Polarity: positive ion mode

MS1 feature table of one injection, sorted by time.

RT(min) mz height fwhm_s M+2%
12.37 125.963 1.1e1 2 -
12.38 141.957 3.2e1 3 -
12.38 223.988 1.4e1 6 -
12.40 101.073 1.8e1 2 -
12.41 141.985 2.8e1 5 -
12.41 433.239 2.4e1 12 -
12.41 100.508 4.6e1 29 -
12.41 110.018 4.1e1 46 -
12.41 128.952 2.0e1 4 -
12.41 145.955 1.5e1 7 -
12.41 137.962 1.2e1 4 -
12.42 115.965 3.1e1 40 -
12.42 243.890 1.5e1 12 -
12.43 184.991 3.5e1 5 -
12.46 261.221 1.1e1 2 -
12.46 335.261 5.1e1 9 -
12.46 113.964 3.5e1 11 -
12.46 128.955 1.5e1 4 -
12.47 165.983 1.7e1 4 -
12.49 481.314 2.4e1 4 -
12.49 241.886 2.2e1 7 -
12.52 130.969 1.2e1 5 -
12.52 137.965 1.2e1 7 -
12.52 223.991 1.7e1 6 -
12.54 512.408 3.0e1 7 -
12.54 113.016 2.7e1 15 -
12.54 112.517 2.6e1 19 -
12.56 101.073 1.5e1 6 -
12.57 140.996 2.9e1 17 -
12.57 142.986 1.1e1 6 -
12.58 524.354 2.8e1 4 -
12.58 243.890 1.7e1 4 -
12.59 517.370 2.4e1 6 -
12.59 556.440 1.8e1 6 -
12.59 153.957 1.1e1 3 -
12.60 149.022 2.5e1 7 -
12.60 561.390 1.1e1 3 -
12.61 145.953 1.5e1 4 -
12.61 223.983 1.4e1 6 -
12.62 101.068 1.8e1 6 -
12.63 149.027 3.3e1 10 -
12.63 117.961 1.6e1 7 -
12.64 113.013 2.1e1 8 -
12.64 144.980 1.2e1 5 -
12.67 128.953 2.0e1 10 -
12.67 130.967 1.2e1 12 -
12.68 546.309 2.0e1 5 -
12.68 115.963 2.0e1 6 -
12.69 113.966 3.0e1 29 -
12.69 186.979 2.5e1 5 -
12.70 158.965 4.5e1 4 -
12.70 157.998 2.7e1 4 -
12.70 154.973 1.6e1 4 -
12.71 588.360 2.3e1 5 -
12.71 138.982 1.2e1 4 -
12.72 137.961 1.2e1 6 -
12.74 243.885 2.2e1 9 -
12.74 112.965 1.2e1 10 -
12.74 184.989 3.9e1 10 -
12.76 468.394 3.1e1 5 -
12.76 438.381 1.5e1 3 -
12.76 100.012 1.5e1 21 -
12.77 165.988 1.9e1 9 -
12.77 496.406 1.4e1 5 -
12.77 156.994 1.2e1 3 -
12.78 112.516 2.7e1 10 -
12.78 141.956 2.5e1 3 -
12.78 154.963 1.1e1 3 -
12.79 429.321 4.8e1 15 -
12.79 408.359 2.2e1 4 -
12.79 622.372 1.7e1 5 -
12.79 489.252 1.5e1 4 -
12.79 117.966 1.1e1 5 -
12.79 394.354 1.1e1 4 -
12.79 144.976 1.3e1 4 -
12.79 100.008 1.3e1 5 -
12.80 452.381 1.8e1 8 -
12.81 142.996 1.3e1 7 -
12.82 143.961 4.6e1 28 -
12.82 812.456 1.2e1 5 -
12.83 468.392 2.0e1 5 -
12.83 100.012 1.6e1 7 -
12.85 184.986 4.6e1 8 -
12.85 512.397 1.8e1 6 -
12.86 363.319 2.5e1 5 -
12.86 112.519 2.4e1 8 -
12.87 140.995 3.3e1 14 -
12.87 115.965 3.2e1 16 -
12.87 531.277 2.2e1 6 -
12.87 380.316 1.1e1 4 -
12.88 452.390 1.5e1 3 -
12.89 139.989 6.4e1 38 -
12.89 158.964 4.0e1 17 -
12.90 182.964 3.2e1 9 -
12.90 489.263 2.9e1 7 -
12.90 408.366 2.7e1 3 -
12.91 385.293 3.5e1 5 -
12.91 394.347 2.0e1 3 -
12.92 491.273 3.0e1 7 -
12.92 130.964 1.2e1 6 -
